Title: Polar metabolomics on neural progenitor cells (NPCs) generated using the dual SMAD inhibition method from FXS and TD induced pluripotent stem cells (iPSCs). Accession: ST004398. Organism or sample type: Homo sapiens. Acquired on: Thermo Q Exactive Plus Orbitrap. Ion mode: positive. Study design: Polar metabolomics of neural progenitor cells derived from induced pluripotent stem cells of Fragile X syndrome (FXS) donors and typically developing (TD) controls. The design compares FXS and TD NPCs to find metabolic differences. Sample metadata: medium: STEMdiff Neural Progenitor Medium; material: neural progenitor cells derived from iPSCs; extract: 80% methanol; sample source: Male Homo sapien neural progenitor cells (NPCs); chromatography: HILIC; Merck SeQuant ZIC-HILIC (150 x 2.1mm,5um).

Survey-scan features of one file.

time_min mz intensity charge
8.05 217.129 2.4e5 -
8.05 120.081 1.4e5 -
8.07 96.045 3.8e5 -
8.07 302.134 2.4e5 -
8.07 220.133 1.4e5 -
8.09 218.150 5.5e5 -
8.09 172.112 1.7e5 -
8.12 339.264 1.6e5 -
8.14 272.079 3.6e5 -
8.14 407.269 3.1e5 -
8.14 146.980 2.6e5 -
8.14 85.042 2.6e5 -
8.14 300.047 2.5e5 -
8.14 294.061 2.1e5 -
8.14 111.027 1.9e5 -
8.17 708.080 4.4e5 -
8.17 367.149 3.1e5 -
8.17 193.122 2.8e5 -
8.17 194.084 2.1e5 -
8.19 73.790 5.5e5 -
8.19 112.040 5.1e5 -
8.19 229.118 4.8e5 -
8.19 315.114 3.9e5 -
8.19 220.081 2.9e5 -
8.19 163.133 2.4e5 -
8.19 294.043 2.0e5 -
8.19 331.092 1.7e5 -
8.19 97.040 1.6e5 -
8.21 293.145 3.1e5 -
8.21 97.992 1.9e5 -
8.21 440.112 1.9e5 -
8.21 208.100 1.9e5 -
8.21 95.013 1.7e5 -
8.24 129.332 5.6e5 -
8.24 358.164 3.6e5 -
8.24 145.097 2.6e5 -
8.24 172.074 2.5e5 -
8.24 385.174 1.9e5 -
8.24 75.056 1.8e5 -
8.26 130.060 5.7e5 -
8.26 146.214 5.7e5 -
8.26 144.982 5.5e5 -
8.26 130.773 4.8e5 -
8.26 156.065 3.8e5 -
8.26 225.054 3.3e5 -
8.26 84.052 2.9e5 -
8.26 190.118 2.6e5 -
8.26 337.097 2.1e5 -
8.26 242.175 1.9e5 -
8.26 79.042 1.8e5 -
8.26 84.020 1.4e5 -
8.28 130.031 3.0e5 -
8.28 130.071 3.0e5 -
8.28 169.986 2.6e5 -
8.28 210.072 2.5e5 -
8.28 74.024 1.6e5 -
8.31 130.098 3.2e5 -
8.31 132.065 1.7e5 -
8.31 207.014 1.4e5 -
8.33 177.025 4.1e5 -
8.33 244.165 2.7e5 -
8.33 409.230 1.5e5 -
8.33 179.092 1.2e5 -
8.33 261.155 8.5e4 -
8.35 116.034 4.1e5 -
8.35 146.165 2.4e5 -
8.35 203.223 2.1e5 -
8.35 415.143 2.1e5 -
8.35 170.058 1.8e5 -
8.35 117.066 1.4e5 -
8.35 120.081 1.3e5 -
8.35 73.085 1.2e5 -
8.35 329.193 1.2e5 -
8.35 278.134 9.2e4 -
8.38 352.055 5.4e5 -
8.38 212.053 4.2e5 -
8.38 99.056 3.3e5 -
8.38 172.133 1.7e5 -
8.38 167.107 1.3e5 -
8.38 142.086 8.9e4 -
8.38 161.110 8.3e4 -
8.40 204.134 2.8e5 -
8.40 246.181 2.6e5 -
8.40 233.076 2.1e5 -
8.40 344.065 1.4e5 -
8.40 96.045 1.2e5 -
8.40 240.142 9.8e4 -
8.40 155.154 8.9e4 -
8.40 516.425 6.4e4 -
8.42 659.138 4.4e5 -
8.42 235.128 4.1e5 -
8.42 179.064 2.2e5 -
8.42 263.087 1.3e5 -
8.42 966.213 1.2e5 -
8.45 276.155 1.3e5 -
8.45 220.118 1.3e5 -
8.45 311.164 1.1e5 -
8.45 178.035 8.2e4 -
8.45 160.116 7.9e4 -
8.45 290.170 7.6e4 -
8.47 119.118 3.9e5 -
8.47 407.269 2.8e5 -
8.47 339.264 2.3e5 -
8.47 638.142 2.0e5 -
8.47 290.080 1.9e5 -
8.47 190.107 1.8e5 -
8.47 172.112 1.5e5 -
8.47 250.086 1.5e5 -
8.47 393.108 1.3e5 -
8.47 202.108 1.1e5 -
8.47 164.082 9.4e4 -
8.47 398.232 8.6e4 -
8.47 267.173 7.5e4 -
8.49 386.068 4.1e5 -
8.49 77.022 3.9e5 -
8.49 334.107 2.8e5 -
8.49 122.081 2.5e5 -
8.49 116.107 2.1e5 -
8.49 284.196 2.0e5 -
8.49 76.020 1.5e5 -
8.49 116.017 1.3e5 -
8.49 124.042 9.2e4 -
8.52 162.022 4.6e5 -
8.52 76.022 3.3e5 -
8.52 291.064 3.3e5 -
8.52 653.122 2.5e5 -
8.52 245.059 2.2e5 -
8.52 408.050 1.9e5 -
8.52 100.022 1.8e5 -
8.52 480.209 1.7e5 -
8.52 310.740 1.4e5 -
8.52 675.106 1.1e5 -
8.52 301.186 8.9e4 -
8.52 380.241 8.2e4 -
8.52 123.058 7.7e4 -
8.52 165.077 7.3e4 -
8.54 302.135 4.6e5 -
8.54 194.117 2.2e5 -
8.54 384.114 2.0e5 -
8.54 170.096 1.9e5 -
8.54 192.138 1.9e5 -
8.54 305.480 1.8e5 -
8.54 142.032 1.7e5 -
8.54 308.150 1.7e5 -
8.54 154.017 1.6e5 -
8.54 214.099 1.0e5 -
8.54 102.067 9.3e4 -
8.54 112.112 6.1e4 -
8.57 252.107 4.6e5 -
8.57 477.113 3.4e5 -
8.57 541.161 1.3e5 -
8.57 178.107 1.2e5 -
8.57 172.170 1.1e5 -
8.59 329.148 4.8e5 -
8.59 266.123 4.7e5 -
8.59 425.144 3.7e5 -
8.59 226.038 3.0e5 -
8.59 372.151 2.1e5 -
8.59 172.080 1.9e5 -
8.59 523.147 1.6e5 -
8.59 88.048 1.5e5 -
8.59 493.092 1.4e5 -
8.59 139.087 1.2e5 -
8.61 119.058 5.6e5 -
8.61 85.029 5.6e5 -
8.61 245.113 5.5e5 -
8.61 101.035 5.2e5 -
8.61 317.083 4.4e5 -
8.61 147.188 2.1e5 -
8.61 193.122 2.0e5 -
8.61 133.101 1.9e5 -
8.61 333.177 1.9e5 -
8.64 250.093 2.5e5 -
8.64 148.940 1.8e5 -
8.66 148.042 4.9e5 -
8.66 198.053 4.6e5 -
8.66 264.047 4.3e5 -
8.66 178.123 4.0e5 -
8.66 263.049 4.0e5 -
8.66 470.143 2.3e5 -
8.66 114.111 2.0e5 -
8.66 174.076 2.0e5 -
8.66 171.153 1.7e5 -
8.66 71.073 1.7e5 -
8.66 264.054 1.5e5 -
8.68 198.037 3.7e5 -
8.68 353.096 3.1e5 -
8.71 390.124 3.4e5 -
8.71 184.682 3.2e5 -
8.71 405.095 2.5e5 -
8.71 403.084 2.3e5 -
8.71 183.467 2.2e5 -
8.73 386.112 3.6e5 -
8.73 378.625 2.5e5 -
8.73 390.103 2.3e5 -
8.75 166.026 4.0e5 -
8.75 140.011 3.1e5 -
8.75 80.973 2.3e5 -
8.75 91.784 2.2e5 -
8.78 572.187 5.0e5 -
8.78 207.059 3.9e5 -
8.78 251.070 2.1e5 -
8.80 176.103 2.9e5 -
8.80 116.034 2.6e5 -
8.80 98.060 2.3e5 -
8.80 146.982 1.7e5 -
8.80 110.027 1.7e5 -
8.80 74.024 1.5e5 -
8.82 286.591 3.3e5 -
8.82 307.575 2.5e5 -
8.82 133.061 1.3e5 -
8.85 297.588 3.8e5 -
8.85 449.087 3.0e5 -
8.85 159.077 2.0e5 -
8.85 339.080 1.8e5 -
8.85 396.164 9.3e4 -
8.89 284.032 4.3e5 -
8.89 265.079 3.4e5 -
8.89 378.068 2.4e5 -
8.89 195.003 1.3e5 -
8.89 203.223 1.3e5 -
8.89 541.188 1.2e5 -
8.89 284.052 1.0e5 -
8.92 336.140 4.6e5 -
8.92 358.122 4.3e5 -
8.92 234.077 2.4e5 -
8.92 235.092 2.3e5 -
8.92 398.232 1.2e5 -
8.92 380.241 1.2e5 -
8.92 360.150 9.3e4 -
8.92 101.035 6.6e4 -
8.94 611.102 2.2e5 -
8.94 271.103 1.7e5 -
8.94 260.074 1.7e5 -
8.94 290.171 1.6e5 -
8.94 285.119 1.3e5 -
8.94 346.047 1.2e5 -
8.94 262.139 1.2e5 -
8.94 633.084 1.0e5 -
8.94 168.138 7.5e4 -
8.94 117.066 5.0e4 -
8.96 450.018 2.5e5 -
8.96 292.103 2.4e5 -
8.96 228.037 2.2e5 -
8.96 82.014 1.0e5 -
8.96 128.954 8.8e4 -
8.96 511.096 8.0e4 -
8.96 568.185 6.1e4 -
8.99 139.018 3.4e5 -
8.99 417.091 2.5e5 -
8.99 238.092 2.2e5 -
8.99 306.075 1.1e5 -
8.99 439.073 9.3e4 -
8.99 491.032 7.4e4 -
8.99 131.082 7.4e4 -
9.01 431.072 2.3e5 -
9.01 97.992 2.0e5 -
9.01 470.144 1.7e5 -
9.01 325.043 1.5e5 -
9.01 639.072 1.3e5 -
9.01 249.999 1.3e5 -
9.01 275.039 1.3e5 -
9.01 136.048 1.2e5 -
9.01 267.173 9.9e4 -
9.01 91.030 9.7e4 -
9.04 112.051 4.4e5 -
9.04 340.028 3.6e5 -
9.04 508.171 2.0e5 -
9.04 237.996 2.0e5 -
9.04 455.076 1.4e5 -
9.04 312.002 1.1e5 -
9.04 194.032 1.1e5 -
9.04 134.081 1.1e5 -
9.04 157.170 8.3e4 -
9.04 124.044 8.0e4 -
9.04 193.108 7.6e4 -
9.06 422.036 4.7e5 -
9.06 445.060 4.3e5 -
9.06 213.040 2.5e5 -
9.06 308.065 1.7e5 -
9.06 172.072 1.1e5 -
9.06 634.114 1.1e5 -
9.06 195.016 1.1e5 -
9.06 213.094 6.7e4 -
9.06 116.053 6.1e4 -
9.06 118.069 5.7e4 -
9.08 184.097 3.0e5 -
9.08 819.124 2.9e5 1
9.08 88.113 2.5e5 -
9.08 519.127 2.4e5 -
9.08 841.105 1.7e5 -
9.08 483.045 1.7e5 -
9.08 625.115 1.4e5 -
9.08 273.119 1.1e5 -
9.08 97.029 8.6e4 -
9.08 646.043 8.0e4 -
9.08 150.103 7.0e4 -
9.08 249.108 4.5e4 -
9.11 616.045 2.2e5 -
9.11 791.154 1.3e5 -
9.11 304.114 1.2e5 -
9.11 863.087 8.8e4 -
9.11 516.426 7.4e4 -
9.11 121.076 6.2e4 -
9.11 143.040 5.8e4 -
9.13 324.059 5.3e5 -
9.13 168.066 2.7e5 -
9.13 498.219 2.2e5 -
9.13 100.022 1.5e5 -
9.13 397.145 1.3e5 -
9.13 166.064 1.1e5 -
9.13 426.991 1.1e5 -
9.13 404.023 9.9e4 -
9.13 211.084 6.8e4 -
9.13 178.098 5.7e4 -
9.13 760.584 4.7e4 -
9.15 260.053 2.5e5 -
9.15 652.053 2.2e5 -
9.15 239.031 2.1e5 -
9.15 615.154 2.0e5 -
9.15 388.181 1.7e5 -
9.15 171.005 1.6e5 -
9.15 205.082 1.3e5 -
9.15 310.096 1.2e5 -
9.15 248.983 1.2e5 -
9.15 270.964 9.2e4 -
9.15 360.150 7.2e4 -
9.15 813.135 5.6e4 -
9.15 362.211 5.0e4 -
9.15 225.196 4.6e4 -
9.18 262.103 2.2e5 -
9.18 304.100 1.7e5 -
9.18 653.147 1.6e5 -
9.18 179.092 9.6e4 -
9.18 192.988 8.4e4 -
9.18 126.128 5.4e4 -
9.18 275.028 4.4e4 -
9.20 276.119 3.0e5 -
9.20 214.969 2.6e5 -
9.20 376.053 1.3e5 -
9.20 105.070 5.3e4 -
9.23 232.101 8.9e4 -
9.25 191.066 3.3e5 -
9.25 365.105 2.7e5 -
9.25 204.134 2.6e5 -
9.25 141.051 2.2e5 -
9.25 128.954 1.4e5 -
9.25 156.074 1.0e5 -
9.25 414.160 7.5e4 -
9.25 284.033 6.6e4 -
9.25 122.007 6.3e4 -
9.25 123.092 4.6e4 -
9.27 89.108 3.3e5 -
9.27 234.077 2.3e5 -
9.27 436.142 1.9e5 -
9.27 346.047 1.9e5 -
9.27 250.051 1.8e5 -
9.27 187.071 1.8e5 -
9.27 190.993 9.6e4 -
9.27 169.058 7.5e4 -
9.27 111.075 7.2e4 -
9.27 112.112 6.2e4 -
9.27 270.315 6.0e4 -
9.27 150.066 5.6e4 -
9.30 185.990 4.0e5 -
9.30 241.986 2.1e5 -
9.30 347.074 1.4e5 -
9.30 146.165 1.4e5 -
9.30 203.223 1.2e5 -
9.30 218.150 1.1e5 -
9.30 262.151 1.1e5 -
9.30 568.185 1.0e5 -
9.30 349.054 9.7e4 -
9.30 215.154 9.2e4 -
9.30 253.008 8.2e4 -
9.30 175.119 5.7e4 -
9.30 303.178 5.7e4 -
9.30 143.118 5.0e4 -
9.30 312.178 4.5e4 -
9.32 277.139 3.0e5 -
9.32 327.009 2.7e5 -
9.32 325.092 2.3e5 -
9.32 364.994 2.1e5 -
9.32 205.035 2.0e5 -
9.32 205.022 1.4e5 -
9.32 246.049 1.2e5 -
9.32 347.167 1.0e5 -
9.32 201.964 7.3e4 -
9.32 118.069 5.5e4 -
9.32 129.139 4.8e4 -
9.34 220.004 4.3e5 -
9.34 424.064 4.3e5 -
9.34 343.012 3.8e5 -
9.34 120.966 2.8e5 -
9.34 446.047 2.0e5 -
9.34 466.021 1.8e5 -
9.34 184.067 1.7e5 -
9.34 179.982 1.0e5 -
9.34 353.062 7.9e4 -
9.34 377.229 7.2e4 -
